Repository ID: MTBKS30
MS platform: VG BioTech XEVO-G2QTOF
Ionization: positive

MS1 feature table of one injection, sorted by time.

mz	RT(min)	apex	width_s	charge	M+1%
295.078	2.35	2.9e2	4	-	-
277.074	2.35	2.5e2	7	-	-
130.049	2.35	2.8e2	14	-	-
341.084	2.35	2.4e2	4	-	-
258.172	2.35	2.2e2	2	-	-
356.145	2.35	2.1e2	2	-	-
291.143	2.35	1.2e2	3	-	-
556.209	2.36	1.9e2	2	-	-
127.076	2.36	1.6e2	5	-	-
484.208	2.36	1.5e2	2	-	-
476.125	2.36	1.4e2	2	-	-
227.103	2.36	4.6e2	4	-	-
197.078	2.36	3.1e2	3	-	-
619.248	2.36	3.1e2	4	-	-
308.097	2.36	2.4e2	7	-	-
382.190	2.36	1.8e2	4	-	-
222.097	2.36	1.4e2	4	-	-
707.228	2.36	1.2e2	5	-	-
382.183	2.37	3.2e2	4	-	-
321.142	2.37	2.8e2	3	-	-
164.071	2.37	2.6e2	2	-	-
181.085	2.37	2.2e2	4	-	-
167.073	2.37	1.3e2	3	-	-
335.118	2.37	1.3e2	4	-	-
415.200	2.37	1.2e2	3	-	-
182.081	2.38	4.8e2	8	-	-
166.081	2.38	1.8e2	1	-	-
384.112	2.38	1.5e2	7	-	-
186.955	2.38	4.6e2	10	-	-
153.053	2.38	3.2e2	3	-	-
338.183	2.38	2.9e2	2	-	-
202.948	2.38	2.6e2	6	-	-
331.082	2.38	2.5e2	2	-	-
427.165	2.38	1.9e2	2	-	-
384.120	2.38	1.5e2	3	-	-
112.016	2.38	1.4e2	8	-	-
605.227	2.39	3.9e2	10	-	-
279.109	2.39	3.5e2	5	-	-
619.239	2.39	2.9e2	4	1	33
111.019	2.39	2.0e2	9	-	-
465.190	2.39	1.7e2	3	-	-
158.117	2.39	4.3e2	3	-	-
320.174	2.39	3.8e2	3	-	-
169.048	2.39	3.5e2	3	-	-
386.121	2.39	2.5e2	3	-	-
619.262	2.39	2.4e2	3	-	-
467.052	2.39	1.8e2	1	-	-
111.042	2.39	1.4e2	10	-	-
183.069	2.39	1.2e2	3	-	-
131.070	2.40	2.1e2	4	-	-
181.051	2.40	1.8e2	11	-	-
113.960	2.40	1.4e2	3	-	-
332.077	2.40	1.4e2	5	-	-
193.071	2.41	4.7e2	8	-	-
171.064	2.41	3.5e2	2	-	-
202.108	2.41	2.5e2	5	-	-
327.117	2.41	1.5e2	4	-	-
138.055	2.42	2.8e2	5	-	-
240.162	2.42	2.4e2	3	-	-
113.061	2.42	2.1e2	8	-	-
474.156	2.42	1.6e2	2	-	-
147.931	2.42	1.6e2	8	-	-
322.214	2.43	3.0e2	5	-	-
267.132	2.43	2.3e2	2	-	-
605.251	2.43	2.1e2	2	-	-
147.044	2.43	3.0e2	4	-	-
258.129	2.43	1.3e2	6	-	-
155.032	2.44	2.9e2	6	-	-
126.072	2.44	2.5e2	4	-	-
337.139	2.46	3.8e2	5	-	-
157.049	2.46	3.6e2	9	-	-
373.105	2.46	2.9e2	5	-	-
175.058	2.46	2.8e2	7	-	-
129.054	2.46	2.5e2	7	-	-
203.138	2.46	2.1e2	5	-	-
387.091	2.46	2.0e2	4	-	-
411.060	2.46	1.4e2	6	-	-
111.045	2.46	1.2e2	7	-	-
167.068	2.49	3.3e2	4	-	-
170.082	2.49	1.5e2	6	-	-
135.041	2.49	1.3e2	6	-	-
182.984	2.50	3.6e2	11	-	-
181.085	2.50	3.0e2	4	-	-
181.047	2.50	2.1e2	6	-	-
143.068	2.50	1.5e2	5	-	-
309.097	2.50	2.7e2	3	-	-
661.183	2.50	2.4e2	6	-	-
154.989	2.50	2.1e2	6	-	-
356.114	2.50	1.8e2	5	-	-
171.995	2.50	1.8e2	10	-	-
707.199	2.50	1.7e2	4	-	-
130.050	2.50	1.6e2	6	-	-
501.164	2.50	1.6e2	2	-	-
113.961	2.50	1.2e2	7	-	-
354.094	2.50	1.2e2	5	-	-
147.043	2.51	2.1e2	2	-	-
335.156	2.51	1.7e2	3	-	-
253.148	2.52	2.9e2	3	-	-
169.050	2.52	2.7e2	2	-	-
219.048	2.52	2.3e2	3	-	-
186.959	2.52	2.1e2	13	-	-
692.161	2.52	2.1e2	5	-	-
179.033	2.52	1.9e2	11	-	-
291.087	2.52	1.5e2	6	-	-
387.086	2.52	1.2e2	3	-	-
421.165	2.52	4.3e2	2	-	-
179.029	2.52	1.4e2	6	-	-
117.054	2.53	4.5e2	3	-	-
235.062	2.53	3.7e2	5	-	-
127.038	2.53	2.3e2	4	-	-
371.094	2.53	2.0e2	4	-	-
158.003	2.53	1.4e2	3	-	-
197.082	2.53	1.2e2	4	-	-
332.134	2.53	2.1e2	3	-	-
258.135	2.53	2.0e2	2	-	-
339.163	2.53	2.0e2	1	-	-
125.059	2.53	1.6e2	9	-	-
154.086	2.54	2.1e2	5	-	-
661.169	2.54	2.1e2	2	-	-
212.068	2.56	3.9e2	3	-	-
180.106	2.56	2.0e2	3	-	-
202.952	2.56	1.8e2	8	-	-
193.053	2.56	1.8e2	3	-	-
274.162	2.56	1.5e2	3	-	-
258.079	2.56	1.5e2	4	-	-
147.047	2.56	1.3e2	7	-	-
145.048	2.56	1.2e2	11	-	-
182.980	2.56	1.2e2	3	-	-
413.085	2.57	3.7e2	4	-	-
314.180	2.57	2.4e2	3	-	-
428.031	2.57	2.4e2	3	-	-
691.185	2.57	2.1e2	3	-	-
484.210	2.57	1.5e2	6	-	-
444.194	2.57	1.5e2	2	-	-
227.161	2.57	1.5e2	3	-	-
605.238	2.58	1.4e2	7	-	-
128.948	2.59	2.2e2	9	-	-
332.129	2.59	2.1e2	5	-	-
182.990	2.59	1.7e2	7	-	-
489.145	2.59	1.4e2	4	-	-
131.052	2.59	1.2e2	6	-	-
707.176	2.60	2.9e2	4	-	-
115.076	2.60	2.4e2	3	-	-
168.065	2.60	2.2e2	4	-	-
341.133	2.60	2.0e2	6	-	-
111.021	2.60	1.9e2	21	-	-
154.990	2.60	1.7e2	8	-	-
147.080	2.60	1.2e2	6	-	-
499.147	2.60	3.3e2	6	-	-
177.058	2.60	3.0e2	4	-	-
539.190	2.60	2.7e2	4	-	-
169.977	2.60	2.3e2	22	-	-
456.148	2.60	1.8e2	6	-	-
110.019	2.63	3.8e2	27	-	-
474.109	2.63	3.7e2	4	-	-
172.096	2.63	1.4e2	7	-	-
345.134	2.64	2.5e2	5	-	-
155.068	2.64	1.3e2	14	-	-
693.194	2.64	1.2e2	5	-	-
193.072	2.65	3.5e2	6	-	-
659.172	2.65	2.6e2	15	-	-
167.069	2.65	2.5e2	7	-	-
501.137	2.65	2.1e2	7	-	-
763.116	2.67	4.4e2	4	-	-
1090.235	2.67	3.7e2	4	-	-
323.053	2.67	3.0e2	4	-	-
441.152	2.67	2.9e2	3	-	-
500.139	2.67	2.8e2	8	-	-
745.144	2.67	2.7e2	4	-	-
448.255	2.67	2.2e2	9	-	-
724.195	2.67	2.1e2	4	-	-
151.076	2.67	2.1e2	8	-	-
163.111	2.67	1.5e2	7	-	-
1088.744	2.67	1.5e2	15	-	-
165.090	2.69	1.5e2	11	-	-
339.064	2.72	1.3e2	4	-	-
735.646	2.73	4.7e2	16	-	-
619.256	2.73	3.7e2	6	-	-
1116.197	2.73	3.7e2	8	-	-
718.120	2.73	2.4e2	9	-	-
1471.285	2.73	2.4e2	8	-	-
1117.216	2.73	2.3e2	12	-	-
139.041	2.73	2.2e2	10	-	-
1090.740	2.73	2.2e2	9	-	-
734.129	2.73	1.2e2	8	-	-
1089.748	2.77	4.9e2	6	2	168
403.072	2.77	4.5e2	8	-	-
1091.260	2.77	4.5e2	7	-	-
804.136	2.77	4.1e2	8	-	-
808.130	2.77	3.7e2	11	-	-
661.193	2.77	3.0e2	11	-	-
716.109	2.77	3.0e2	8	-	-
720.173	2.77	2.8e2	9	-	-
139.037	2.77	2.6e2	8	-	-
735.136	2.77	2.4e2	5	-	-
762.613	2.77	2.3e2	5	-	-
387.103	2.77	1.7e2	12	-	-
158.117	2.77	1.6e2	8	-	-
386.602	2.77	1.6e2	11	-	-
727.218	2.79	3.9e2	14	-	-
